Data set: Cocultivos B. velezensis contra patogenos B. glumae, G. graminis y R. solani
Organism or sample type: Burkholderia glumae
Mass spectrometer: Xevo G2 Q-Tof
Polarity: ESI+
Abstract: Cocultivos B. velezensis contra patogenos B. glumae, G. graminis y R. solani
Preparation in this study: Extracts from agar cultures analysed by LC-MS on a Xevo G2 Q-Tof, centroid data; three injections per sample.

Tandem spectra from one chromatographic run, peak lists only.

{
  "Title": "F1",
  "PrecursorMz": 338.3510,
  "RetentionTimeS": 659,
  "mz_values": [97.105, 93.073, 83.089, 95.089, 81.072, 69.074, 107.088, 109.104, 121.105, 79.058],
  "intensity_values": [100, 93, 92, 91, 88, 82, 75, 62, 58, 57]
}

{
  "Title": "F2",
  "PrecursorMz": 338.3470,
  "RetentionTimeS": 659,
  "mz_values": [93.074, 83.089, 95.089, 97.104, 69.073, 107.090, 81.073, 79.057, 121.105, 109.105],
  "intensity_values": [100, 79, 64, 55, 55, 52, 52, 49, 46, 41]
}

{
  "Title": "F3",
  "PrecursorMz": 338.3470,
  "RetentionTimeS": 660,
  "mz_values": [97.104, 83.090, 95.088, 121.104, 81.073, 69.073, 93.073, 107.090, 100.078, 79.057],
  "intensity_values": [100, 68, 66, 61, 56, 48, 43, 41, 30, 28]
}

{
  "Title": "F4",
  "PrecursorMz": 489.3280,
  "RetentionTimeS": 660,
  "mz_values": [489.328, 345.211, 287.169, 346.215, 303.161, 288.176],
  "intensity_values": [100, 55, 13, 9, 3, 2]
}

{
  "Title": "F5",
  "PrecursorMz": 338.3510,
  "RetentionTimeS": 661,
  "mz_values": [83.088, 81.072, 93.073, 69.074, 97.068, 97.105, 95.090, 107.087, 79.058, 121.105],
  "intensity_values": [100, 71, 70, 56, 52, 50, 44, 43, 33, 27]
}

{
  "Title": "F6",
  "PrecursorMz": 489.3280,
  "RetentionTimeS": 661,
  "mz_values": [489.328, 345.211, 287.167, 346.214, 288.168, 303.165, 91.059],
  "intensity_values": [100, 50, 9, 9, 2, 2, 1]
}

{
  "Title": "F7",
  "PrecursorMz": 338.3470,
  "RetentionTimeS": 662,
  "mz_values": [93.074, 97.105, 83.090, 100.081, 107.090, 81.073, 69.074, 95.089, 111.084, 121.104],
  "intensity_values": [100, 94, 89, 80, 78, 71, 64, 57, 40, 39]
}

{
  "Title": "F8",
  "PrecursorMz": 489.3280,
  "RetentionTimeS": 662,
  "mz_values": [489.329, 345.212, 287.170, 346.215, 303.167, 288.167, 172.087, 91.058],
  "intensity_values": [100, 44, 10, 6, 3, 1, 1, 1]
}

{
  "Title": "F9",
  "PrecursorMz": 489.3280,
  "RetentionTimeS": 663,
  "mz_values": [489.329, 345.211, 287.171, 346.214, 288.172, 303.161, 91.058, 172.088],
  "intensity_values": [100, 44, 11, 7, 3, 2, 1, 1]
}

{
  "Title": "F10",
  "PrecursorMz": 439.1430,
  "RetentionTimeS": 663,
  "mz_values": [116.057, 172.121, 204.093, 140.147, 98.102, 59.993, 162.037, 267.023, 374.217, 234.050],
  "intensity_values": [100, 44, 35, 25, 11, 7, 7, 6, 5, 5]
}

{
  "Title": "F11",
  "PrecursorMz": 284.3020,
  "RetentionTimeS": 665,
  "mz_values": [88.080, 284.300, 102.094, 95.090, 79.059, 81.073, 85.107, 97.071, 83.089, 97.105],
  "intensity_values": [100, 98, 72, 62, 36, 34, 30, 26, 25, 23]
}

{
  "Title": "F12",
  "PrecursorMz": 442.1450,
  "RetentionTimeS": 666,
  "mz_values": [116.057, 172.121, 140.148, 204.094, 118.053, 117.060, 239.978, 269.023, 287.041, 174.118],
  "intensity_values": [100, 40, 33, 27, 18, 16, 13, 11, 10, 9]
}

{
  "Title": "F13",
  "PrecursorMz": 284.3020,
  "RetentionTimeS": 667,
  "mz_values": [88.078, 284.302, 83.080, 95.090, 93.074, 81.074, 102.094, 69.073, 70.063, 138.955],
  "intensity_values": [100, 84, 66, 61, 57, 52, 50, 37, 33, 28]
}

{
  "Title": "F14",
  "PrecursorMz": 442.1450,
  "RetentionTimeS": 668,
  "mz_values": [116.057, 172.120, 140.148, 204.093, 118.053, 117.060, 269.024, 206.092, 59.995, 173.122],
  "intensity_values": [100, 49, 25, 16, 16, 14, 11, 7, 7, 7]
}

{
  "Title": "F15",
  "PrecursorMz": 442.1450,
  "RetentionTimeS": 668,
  "mz_values": [116.057, 172.121, 140.146, 204.095, 118.053, 164.036, 268.013, 287.033, 117.057, 206.086],
  "intensity_values": [100, 41, 25, 25, 15, 10, 10, 9, 9, 8]
}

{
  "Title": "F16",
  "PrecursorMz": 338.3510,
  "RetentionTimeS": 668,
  "mz_values": [97.104, 95.089, 69.073, 93.074, 107.088, 83.090, 79.053, 81.074, 100.081, 111.086],
  "intensity_values": [100, 93, 85, 84, 71, 70, 68, 52, 41, 41]
}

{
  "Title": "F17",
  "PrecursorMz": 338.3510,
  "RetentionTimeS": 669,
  "mz_values": [81.073, 93.073, 83.089, 97.106, 95.087, 79.058, 100.080, 107.089, 69.075, 109.104],
  "intensity_values": [100, 93, 75, 70, 61, 49, 42, 39, 39, 36]
}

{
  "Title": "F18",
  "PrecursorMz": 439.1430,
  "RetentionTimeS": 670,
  "mz_values": [116.056, 204.092, 172.121, 140.149, 170.104, 205.097, 234.043, 267.031, 202.074, 285.042],
  "intensity_values": [100, 38, 25, 24, 9, 8, 7, 7, 6, 5]
}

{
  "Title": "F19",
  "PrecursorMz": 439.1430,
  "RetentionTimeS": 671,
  "mz_values": [116.057, 172.121, 140.148, 204.092, 117.060, 267.022, 142.070, 170.103, 173.124, 204.079],
  "intensity_values": [100, 45, 33, 24, 11, 11, 8, 7, 7, 7]
}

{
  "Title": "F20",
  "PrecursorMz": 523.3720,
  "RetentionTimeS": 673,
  "mz_values": [523.370, 380.340, 288.152, 241.145, 298.355, 151.025, 160.089, 152.072, 313.278, 161.130],
  "intensity_values": [100, 7, 6, 6, 5, 5, 4, 3, 3, 3]
}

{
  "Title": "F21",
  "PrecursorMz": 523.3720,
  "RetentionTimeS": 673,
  "mz_values": [523.369, 211.098, 212.115, 298.364, 391.274, 147.074, 267.130, 162.840, 211.019, 206.991],
  "intensity_values": [100, 15, 5, 5, 5, 4, 4, 4, 4, 3]
}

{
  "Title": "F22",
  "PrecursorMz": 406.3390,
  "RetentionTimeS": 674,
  "mz_values": [151.093, 133.080, 120.076, 360.335, 107.066, 196.122, 109.083, 121.090, 120.084, 169.108],
  "intensity_values": [100, 40, 24, 20, 20, 16, 14, 14, 11, 9]
}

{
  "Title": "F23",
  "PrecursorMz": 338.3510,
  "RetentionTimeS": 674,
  "mz_values": [93.072, 97.105, 95.089, 83.088, 97.067, 79.059, 121.105, 81.075, 91.057, 100.080],
  "intensity_values": [100, 84, 67, 52, 45, 42, 41, 31, 30, 30]
}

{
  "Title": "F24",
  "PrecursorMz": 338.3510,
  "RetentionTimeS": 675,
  "mz_values": [83.087, 95.089, 97.062, 93.074, 97.104, 79.059, 69.075, 107.090, 81.075, 111.080],
  "intensity_values": [100, 89, 86, 84, 82, 73, 66, 61, 56, 35]
}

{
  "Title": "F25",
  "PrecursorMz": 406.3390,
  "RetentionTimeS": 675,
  "mz_values": [133.080, 151.091, 169.100, 121.082, 109.079, 107.065, 120.086, 134.083, 95.090, 147.073],
  "intensity_values": [100, 100, 27, 22, 21, 16, 14, 11, 10, 8]
}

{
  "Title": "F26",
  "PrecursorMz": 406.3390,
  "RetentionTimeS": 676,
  "mz_values": [133.079, 151.091, 109.079, 121.083, 169.100, 152.092, 107.066, 360.327, 147.072, 118.055],
  "intensity_values": [100, 77, 21, 20, 19, 12, 12, 10, 10, 8]
}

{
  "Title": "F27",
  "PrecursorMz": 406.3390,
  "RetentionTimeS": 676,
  "mz_values": [151.092, 133.080, 107.065, 147.069, 109.080, 121.084, 169.100, 149.051, 281.059, 360.331],
  "intensity_values": [100, 83, 27, 26, 25, 21, 16, 12, 10, 8]
}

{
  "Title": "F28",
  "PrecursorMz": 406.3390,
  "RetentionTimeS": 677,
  "mz_values": [151.091, 133.080, 109.081, 152.094, 134.085, 169.104, 360.328, 107.063, 147.068, 225.052],
  "intensity_values": [100, 68, 22, 17, 14, 14, 14, 13, 12, 12]
}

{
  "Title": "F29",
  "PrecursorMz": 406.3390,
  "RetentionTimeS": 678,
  "mz_values": [133.081, 151.093, 147.069, 281.060, 109.078, 149.050, 123.094, 169.101, 78.028, 248.998],
  "intensity_values": [100, 79, 58, 34, 24, 22, 22, 19, 16, 15]
}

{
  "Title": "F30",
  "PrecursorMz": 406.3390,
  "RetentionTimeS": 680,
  "mz_values": [151.090, 133.081, 169.104, 123.095, 109.078, 152.095, 361.337, 111.052, 121.078, 139.083],
  "intensity_values": [100, 80, 20, 15, 11, 10, 9, 8, 8, 7]
}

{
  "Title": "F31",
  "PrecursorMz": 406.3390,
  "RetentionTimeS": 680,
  "mz_values": [133.081, 151.092, 109.079, 123.093, 121.080, 107.064, 169.101, 106.067, 360.329, 147.073],
  "intensity_values": [100, 76, 43, 20, 14, 12, 10, 7, 6, 6]
}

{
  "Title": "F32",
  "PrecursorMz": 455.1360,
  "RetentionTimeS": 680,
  "mz_values": [116.057, 172.120, 204.091, 128.146, 267.023, 352.122, 269.021, 266.018, 148.023, 156.144],
  "intensity_values": [100, 78, 36, 28, 15, 13, 12, 11, 10, 9]
}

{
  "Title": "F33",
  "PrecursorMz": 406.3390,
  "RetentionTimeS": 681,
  "mz_values": [151.090, 133.078, 109.080, 134.080, 152.097, 123.095, 360.328, 95.087, 121.081, 93.070],
  "intensity_values": [100, 83, 29, 17, 15, 12, 11, 8, 8, 7]
}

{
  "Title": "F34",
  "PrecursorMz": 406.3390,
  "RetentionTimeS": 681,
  "mz_values": [133.080, 151.092, 109.080, 169.100, 108.073, 124.095, 107.058, 123.095, 122.089, 134.083],
  "intensity_values": [100, 96, 24, 16, 10, 8, 6, 6, 5, 5]
}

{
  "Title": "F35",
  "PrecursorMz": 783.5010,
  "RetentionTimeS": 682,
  "mz_values": [491.381, 783.500, 315.112, 637.440, 492.383, 265.184, 557.301, 169.049, 638.445, 333.121],
  "intensity_values": [100, 79, 71, 34, 26, 14, 10, 10, 9, 8]
}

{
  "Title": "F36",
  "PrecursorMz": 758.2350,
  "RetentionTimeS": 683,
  "mz_values": [281.058, 341.025, 147.070, 221.091, 326.974, 282.057, 149.049, 207.038, 342.026, 267.005],
  "intensity_values": [100, 49, 30, 26, 20, 19, 17, 14, 8, 8]
}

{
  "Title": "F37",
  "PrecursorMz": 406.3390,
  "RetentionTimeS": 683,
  "mz_values": [151.091, 133.080, 109.082, 121.079, 123.098, 169.103, 124.102, 169.093, 81.074, 360.329],
  "intensity_values": [100, 75, 37, 15, 14, 12, 9, 8, 7, 7]
}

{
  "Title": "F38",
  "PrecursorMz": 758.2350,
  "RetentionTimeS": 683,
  "mz_values": [281.058, 341.026, 147.070, 221.090, 149.049, 326.974, 282.058, 207.038, 342.027, 267.006],
  "intensity_values": [100, 45, 32, 26, 21, 20, 17, 13, 11, 9]
}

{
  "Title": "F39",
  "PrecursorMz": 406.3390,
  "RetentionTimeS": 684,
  "mz_values": [151.092, 133.080, 169.098, 121.081, 123.094, 167.045, 360.336, 392.249, 81.072, 95.062],
  "intensity_values": [100, 57, 23, 17, 13, 9, 9, 9, 8, 8]
}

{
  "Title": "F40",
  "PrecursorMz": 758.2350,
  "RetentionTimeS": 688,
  "mz_values": [281.058, 341.026, 147.070, 221.090, 326.975, 282.059, 149.050, 207.038, 342.028, 267.008],
  "intensity_values": [100, 41, 31, 24, 17, 17, 16, 12, 9, 8]
}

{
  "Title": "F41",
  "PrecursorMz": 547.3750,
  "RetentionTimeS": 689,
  "mz_values": [547.372, 403.255, 345.212, 404.257, 361.205, 346.214, 405.252, 303.159, 187.076],
  "intensity_values": [100, 40, 11, 8, 5, 3, 1, 1, 1]
}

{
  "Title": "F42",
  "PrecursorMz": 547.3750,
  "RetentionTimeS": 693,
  "mz_values": [547.372, 403.254, 345.211, 404.258, 361.209, 346.215, 187.077, 362.208, 405.257],
  "intensity_values": [100, 43, 13, 7, 3, 2, 1, 1, 1]
}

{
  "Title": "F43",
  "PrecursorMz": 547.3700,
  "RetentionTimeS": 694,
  "mz_values": [547.371, 403.254, 345.212, 404.257, 361.205, 346.214, 303.162, 405.258],
  "intensity_values": [100, 40, 13, 7, 3, 2, 2, 2]
}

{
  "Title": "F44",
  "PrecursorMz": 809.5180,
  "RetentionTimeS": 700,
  "mz_values": [517.397, 809.516, 315.113, 663.455, 518.401, 293.216, 585.337, 664.462, 316.116, 439.276],
  "intensity_values": [100, 78, 77, 28, 26, 18, 18, 12, 10, 9]
}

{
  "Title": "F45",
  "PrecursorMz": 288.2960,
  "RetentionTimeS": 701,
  "mz_values": [88.079, 288.297, 106.089, 70.071, 224.062, 270.287, 93.074, 102.094, 271.291, 248.987],
  "intensity_values": [100, 59, 33, 18, 17, 14, 14, 13, 11, 10]
}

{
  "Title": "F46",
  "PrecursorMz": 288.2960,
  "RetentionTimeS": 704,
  "mz_values": [88.080, 288.298, 106.090, 70.069, 104.090, 95.087, 248.996, 85.101, 226.264, 231.129],
  "intensity_values": [100, 74, 63, 53, 20, 17, 10, 9, 8, 8]
}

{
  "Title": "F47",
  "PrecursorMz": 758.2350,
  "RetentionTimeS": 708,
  "mz_values": [281.058, 341.026, 147.070, 221.091, 326.974, 149.050, 282.058, 207.039, 267.007, 342.026],
  "intensity_values": [100, 49, 34, 29, 24, 20, 19, 13, 11, 11]
}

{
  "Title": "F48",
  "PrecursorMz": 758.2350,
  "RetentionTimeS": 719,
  "mz_values": [281.058, 341.026, 147.070, 221.091, 326.975, 282.059, 149.050, 207.038, 267.007, 342.026],
  "intensity_values": [100, 52, 35, 31, 26, 22, 21, 15, 13, 13]
}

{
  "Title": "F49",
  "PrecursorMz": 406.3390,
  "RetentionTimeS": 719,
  "mz_values": [108.049, 109.052, 95.086, 150.065, 121.103, 123.120, 217.168, 181.101, 109.080, 184.071],
  "intensity_values": [100, 35, 23, 17, 8, 8, 7, 7, 6, 5]
}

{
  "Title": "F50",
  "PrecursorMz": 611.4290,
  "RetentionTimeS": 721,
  "mz_values": [465.366, 611.424, 239.169, 267.200, 385.229, 466.368, 413.261, 187.063, 268.203, 169.053],
  "intensity_values": [100, 76, 50, 39, 29, 22, 19, 13, 7, 7]
}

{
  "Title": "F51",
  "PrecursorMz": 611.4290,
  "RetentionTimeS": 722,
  "mz_values": [465.366, 611.427, 239.169, 267.200, 385.226, 413.262, 466.372, 169.052, 187.064, 268.202],
  "intensity_values": [100, 74, 48, 36, 31, 22, 21, 9, 9, 4]
}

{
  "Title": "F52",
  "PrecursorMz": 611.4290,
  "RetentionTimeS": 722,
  "mz_values": [611.423, 465.366, 239.168, 267.199, 385.226, 466.368, 413.258, 187.062, 240.168, 169.053],
  "intensity_values": [100, 90, 53, 37, 26, 20, 13, 10, 8, 6]
}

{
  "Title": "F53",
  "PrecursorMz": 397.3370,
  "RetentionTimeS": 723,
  "mz_values": [397.338, 143.077, 142.069, 132.089, 144.079, 95.089, 240.110, 79.058, 122.103, 121.082],
  "intensity_values": [100, 29, 11, 8, 7, 6, 4, 4, 4, 4]
}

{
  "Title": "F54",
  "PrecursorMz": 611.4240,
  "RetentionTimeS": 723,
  "mz_values": [465.366, 611.426, 385.229, 239.167, 466.367, 267.200, 187.067, 413.260, 169.052, 386.231],
  "intensity_values": [100, 81, 48, 43, 31, 26, 21, 17, 12, 12]
}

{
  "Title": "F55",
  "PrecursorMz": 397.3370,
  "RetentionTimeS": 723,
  "mz_values": [397.336, 143.078, 160.080, 142.071, 144.080, 121.079, 159.072, 224.047, 69.070, 158.061],
  "intensity_values": [100, 22, 14, 9, 7, 6, 4, 4, 3, 3]
}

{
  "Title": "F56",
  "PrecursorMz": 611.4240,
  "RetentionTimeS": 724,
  "mz_values": [465.363, 239.166, 611.427, 385.229, 267.198, 466.365, 240.173, 187.060, 169.051, 413.258],
  "intensity_values": [100, 91, 77, 60, 44, 40, 18, 16, 13, 10]
}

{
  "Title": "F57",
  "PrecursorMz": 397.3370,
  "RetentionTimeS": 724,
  "mz_values": [397.337, 143.078, 160.079, 121.080, 142.070, 144.084, 132.088, 115.058, 93.080, 130.070],
  "intensity_values": [100, 55, 19, 12, 11, 11, 6, 5, 4, 4]
}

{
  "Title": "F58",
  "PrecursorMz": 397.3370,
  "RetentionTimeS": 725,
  "mz_values": [143.077, 397.337, 160.080, 142.071, 132.086, 159.071, 144.082, 115.058, 130.068, 121.082],
  "intensity_values": [100, 72, 43, 24, 19, 15, 14, 13, 13, 8]
}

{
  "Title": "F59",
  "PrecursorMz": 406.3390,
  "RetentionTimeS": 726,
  "mz_values": [151.092, 108.048, 122.088, 109.051, 123.095, 85.074, 95.091, 169.102, 108.094, 360.335],
  "intensity_values": [100, 48, 37, 26, 24, 10, 8, 7, 6, 6]
}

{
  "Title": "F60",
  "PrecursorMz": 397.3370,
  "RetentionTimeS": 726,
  "mz_values": [143.077, 397.335, 160.081, 142.069, 121.081, 144.079, 130.068, 132.086, 158.064, 161.085],
  "intensity_values": [100, 55, 48, 25, 12, 11, 10, 10, 9, 8]
}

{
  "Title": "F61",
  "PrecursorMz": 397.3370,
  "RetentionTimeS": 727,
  "mz_values": [143.078, 160.081, 397.334, 142.069, 144.081, 121.081, 130.069, 159.071, 132.085, 115.059],
  "intensity_values": [100, 40, 29, 22, 15, 12, 11, 8, 6, 6]
}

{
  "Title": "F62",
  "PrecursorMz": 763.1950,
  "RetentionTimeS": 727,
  "mz_values": [763.192, 283.057, 282.058, 343.026, 284.053, 147.070, 281.061, 328.970, 221.091, 149.052],
  "intensity_values": [100, 7, 4, 3, 3, 2, 2, 2, 2, 2]
}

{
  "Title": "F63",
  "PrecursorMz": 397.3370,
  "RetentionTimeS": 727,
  "mz_values": [143.077, 160.080, 397.334, 142.071, 132.085, 121.080, 139.087, 144.080, 115.057, 159.072],
  "intensity_values": [100, 33, 27, 23, 13, 13, 10, 10, 8, 7]
}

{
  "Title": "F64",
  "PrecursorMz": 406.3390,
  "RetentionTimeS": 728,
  "mz_values": [151.090, 122.086, 108.048, 169.074, 123.096, 152.090, 118.996, 380.085, 79.057, 81.069],
  "intensity_values": [100, 78, 31, 21, 20, 20, 18, 15, 15, 13]
}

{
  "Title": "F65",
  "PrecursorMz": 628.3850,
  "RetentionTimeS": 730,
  "mz_values": [404.133, 516.259, 136.044, 628.388, 134.064, 405.135, 517.262, 281.059, 267.006, 248.170],
  "intensity_values": [100, 55, 54, 47, 26, 19, 14, 6, 5, 4]
}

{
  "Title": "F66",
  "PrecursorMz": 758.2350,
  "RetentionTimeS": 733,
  "mz_values": [281.058, 341.026, 147.070, 221.091, 326.974, 282.059, 149.050, 207.038, 342.026, 267.006],
  "intensity_values": [100, 51, 35, 32, 27, 21, 21, 16, 12, 10]
}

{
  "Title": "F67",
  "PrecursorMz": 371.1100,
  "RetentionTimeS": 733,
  "mz_values": [250.975, 267.008, 73.051, 268.991, 252.957, 248.995, 268.007, 281.058, 251.976, 265.025],
  "intensity_values": [100, 87, 68, 31, 29, 20, 19, 19, 19, 17]
}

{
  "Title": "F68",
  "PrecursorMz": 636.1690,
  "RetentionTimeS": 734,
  "mz_values": [636.164, 553.769, 172.118],
  "intensity_values": [100, 1, 1]
}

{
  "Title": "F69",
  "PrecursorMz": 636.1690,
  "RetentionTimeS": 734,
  "mz_values": [636.163, 211.106],
  "intensity_values": [100, 1]
}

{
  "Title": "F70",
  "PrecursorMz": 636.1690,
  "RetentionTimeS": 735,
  "mz_values": [636.163, 502.314, 199.994, 181.058, 620.513, 250.254, 574.353, 410.298, 236.250, 308.217],
  "intensity_values": [100, 3, 2, 2, 2, 2, 2, 1, 1, 1]
}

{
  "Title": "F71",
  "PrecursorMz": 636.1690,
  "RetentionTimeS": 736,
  "mz_values": [636.163, 477.343, 81.073, 310.314, 95.091, 89.056, 339.195, 182.162, 212.070, 237.132],
  "intensity_values": [100, 3, 3, 3, 2, 2, 2, 2, 2, 2]
}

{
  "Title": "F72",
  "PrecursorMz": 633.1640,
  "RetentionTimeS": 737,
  "mz_values": [633.163, 621.956],
  "intensity_values": [100, 1]
}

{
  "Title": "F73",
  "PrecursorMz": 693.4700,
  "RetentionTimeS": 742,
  "mz_values": [693.471, 505.360, 211.100, 437.224, 227.132, 506.366, 171.109, 125.102, 97.105, 438.225],
  "intensity_values": [100, 46, 29, 22, 14, 11, 7, 7, 6, 5]
}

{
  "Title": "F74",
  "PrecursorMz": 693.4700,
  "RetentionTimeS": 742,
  "mz_values": [693.468, 505.361, 211.100, 437.223, 227.134, 125.101, 506.357, 483.379, 171.108, 97.106],
  "intensity_values": [100, 31, 26, 19, 12, 6, 6, 5, 5, 3]
}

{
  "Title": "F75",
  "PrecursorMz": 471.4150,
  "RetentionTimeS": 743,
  "mz_values": [135.121, 121.105, 93.073, 95.089, 97.105, 107.089, 191.185, 109.105, 149.137, 83.089],
  "intensity_values": [100, 78, 67, 66, 65, 58, 54, 45, 36, 36]
}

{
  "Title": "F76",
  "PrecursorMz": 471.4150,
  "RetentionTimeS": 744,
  "mz_values": [135.121, 121.105, 93.074, 107.090, 95.089, 97.105, 109.105, 191.184, 83.089, 97.069],
  "intensity_values": [100, 94, 67, 67, 66, 59, 58, 58, 57, 43]
}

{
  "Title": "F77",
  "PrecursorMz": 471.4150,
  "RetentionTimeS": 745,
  "mz_values": [135.121, 93.073, 121.105, 95.089, 107.089, 109.105, 191.184, 97.105, 83.089, 149.137],
  "intensity_values": [100, 67, 64, 61, 54, 54, 52, 43, 43, 39]
}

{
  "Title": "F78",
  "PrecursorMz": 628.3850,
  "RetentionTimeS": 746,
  "mz_values": [404.133, 136.044, 516.260, 628.387, 134.064, 405.136, 517.263, 248.170, 137.047, 406.137],
  "intensity_values": [100, 60, 55, 44, 31, 23, 19, 4, 3, 2]
}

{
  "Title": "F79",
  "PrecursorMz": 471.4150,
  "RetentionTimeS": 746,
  "mz_values": [135.121, 121.105, 107.089, 93.074, 95.089, 191.185, 81.073, 109.105, 97.105, 83.088],
  "intensity_values": [100, 78, 66, 64, 60, 56, 48, 44, 42, 40]
}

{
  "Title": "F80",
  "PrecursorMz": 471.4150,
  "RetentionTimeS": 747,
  "mz_values": [135.121, 95.089, 121.105, 107.089, 191.186, 93.073, 109.104, 97.105, 83.090, 97.068],
  "intensity_values": [100, 92, 74, 66, 58, 54, 48, 47, 45, 43]
}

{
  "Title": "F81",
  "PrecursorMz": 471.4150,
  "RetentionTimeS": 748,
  "mz_values": [135.121, 107.089, 121.105, 83.090, 95.089, 93.073, 97.105, 109.105, 149.136, 191.185],
  "intensity_values": [100, 89, 77, 73, 72, 67, 64, 60, 52, 52]
}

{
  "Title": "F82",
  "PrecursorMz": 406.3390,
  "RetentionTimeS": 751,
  "mz_values": [126.042, 99.032, 109.103, 127.043, 168.074, 187.161, 333.339, 145.109, 157.025, 360.330],
  "intensity_values": [100, 12, 12, 10, 9, 8, 8, 8, 7, 7]
}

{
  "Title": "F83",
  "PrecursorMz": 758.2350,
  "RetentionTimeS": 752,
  "mz_values": [281.058, 341.026, 147.070, 221.090, 326.974, 149.050, 282.059, 207.038, 267.006, 342.026],
  "intensity_values": [100, 49, 36, 32, 25, 20, 20, 17, 13, 11]
}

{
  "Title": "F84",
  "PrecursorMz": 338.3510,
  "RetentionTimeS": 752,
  "mz_values": [256.270, 88.079, 257.274, 102.095, 83.089, 116.109, 100.080, 97.105, 95.090],
  "intensity_values": [100, 17, 14, 9, 4, 3, 3, 3, 2]
}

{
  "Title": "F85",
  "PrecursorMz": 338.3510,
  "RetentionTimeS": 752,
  "mz_values": [256.270, 88.079, 102.094, 257.272, 116.110, 83.089, 97.105, 97.067, 93.076, 81.075],
  "intensity_values": [100, 14, 12, 11, 4, 3, 3, 2, 2, 2]
}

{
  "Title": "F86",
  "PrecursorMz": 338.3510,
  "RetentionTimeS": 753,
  "mz_values": [256.270, 257.274, 88.080, 102.095, 83.089, 116.112, 95.088, 130.127],
  "intensity_values": [100, 17, 15, 8, 3, 3, 3, 2]
}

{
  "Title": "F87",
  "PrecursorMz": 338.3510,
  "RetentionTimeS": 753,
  "mz_values": [256.270, 257.273, 88.078, 102.094, 83.088],
  "intensity_values": [100, 15, 14, 9, 4]
}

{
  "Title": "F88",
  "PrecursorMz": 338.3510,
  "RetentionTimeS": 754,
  "mz_values": [256.270, 257.274, 88.079, 102.095, 116.111, 83.089, 97.104, 258.274, 93.073, 95.089],
  "intensity_values": [100, 16, 14, 9, 3, 3, 3, 3, 3, 2]
}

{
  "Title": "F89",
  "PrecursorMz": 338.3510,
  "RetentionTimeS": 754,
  "mz_values": [256.270, 257.274, 88.080, 102.095, 83.089, 93.073, 134.100, 95.089, 116.112],
  "intensity_values": [100, 15, 13, 11, 4, 3, 3, 3, 2]
}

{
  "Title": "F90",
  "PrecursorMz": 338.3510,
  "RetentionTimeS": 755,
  "mz_values": [256.270, 257.273, 88.078, 102.094, 134.102, 83.090, 107.088, 97.107, 121.106, 93.076],
  "intensity_values": [100, 18, 13, 7, 6, 5, 4, 3, 3, 3]
}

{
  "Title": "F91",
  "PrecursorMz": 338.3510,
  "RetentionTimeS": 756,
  "mz_values": [256.270, 88.078, 257.273, 102.096, 83.089, 95.089, 134.101, 93.075, 81.073, 91.057],
  "intensity_values": [100, 17, 14, 9, 8, 6, 5, 4, 4, 4]
}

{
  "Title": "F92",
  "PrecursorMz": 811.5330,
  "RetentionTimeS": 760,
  "mz_values": [519.413, 315.113, 811.532, 665.472, 520.416, 559.320, 267.200, 666.476, 333.123, 413.259],
  "intensity_values": [100, 84, 79, 37, 25, 20, 18, 11, 9, 9]
}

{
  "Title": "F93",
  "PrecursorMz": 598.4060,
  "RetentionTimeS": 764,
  "mz_values": [598.407, 124.093, 558.897, 551.315],
  "intensity_values": [100, 1, 1, 1]
}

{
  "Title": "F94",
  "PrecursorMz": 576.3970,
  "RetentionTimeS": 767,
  "mz_values": [576.394, 319.128, 375.204, 331.177, 570.238],
  "intensity_values": [100, 1, 1, 1, 1]
}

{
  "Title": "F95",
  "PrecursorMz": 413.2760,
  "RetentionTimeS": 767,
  "mz_values": [135.096, 189.021, 301.146, 413.277, 171.015, 326.975, 116.056, 88.028, 73.048, 81.074],
  "intensity_values": [100, 93, 89, 49, 39, 22, 22, 18, 14, 11]
}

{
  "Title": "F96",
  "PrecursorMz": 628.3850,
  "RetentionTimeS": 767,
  "mz_values": [404.133, 516.259, 136.044, 628.386, 134.064, 405.136, 517.263, 248.170, 137.047, 518.265],
  "intensity_values": [100, 60, 57, 50, 31, 25, 20, 7, 4, 3]
}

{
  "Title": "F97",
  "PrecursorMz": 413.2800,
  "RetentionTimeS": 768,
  "mz_values": [189.021, 301.148, 171.010, 413.275, 135.096, 190.025, 116.059, 326.973, 302.150, 87.048],
  "intensity_values": [100, 70, 29, 27, 23, 13, 9, 9, 7, 6]
}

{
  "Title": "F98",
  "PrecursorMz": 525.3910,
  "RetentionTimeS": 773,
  "mz_values": [525.388, 381.269, 382.274, 323.227, 339.226, 383.269, 341.238],
  "intensity_values": [100, 33, 5, 4, 1, 1, 1]
}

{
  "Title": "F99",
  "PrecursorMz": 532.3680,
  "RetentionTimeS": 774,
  "mz_values": [138.070, 532.366, 319.130, 331.132, 365.119, 321.127, 81.049, 320.137, 139.073, 333.129],
  "intensity_values": [100, 94, 50, 22, 13, 10, 8, 7, 7, 6]
}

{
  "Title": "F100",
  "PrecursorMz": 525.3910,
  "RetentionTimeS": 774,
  "mz_values": [525.387, 381.269, 382.269, 323.226, 339.221, 341.240, 383.275],
  "intensity_values": [100, 29, 5, 4, 1, 1, 1]
}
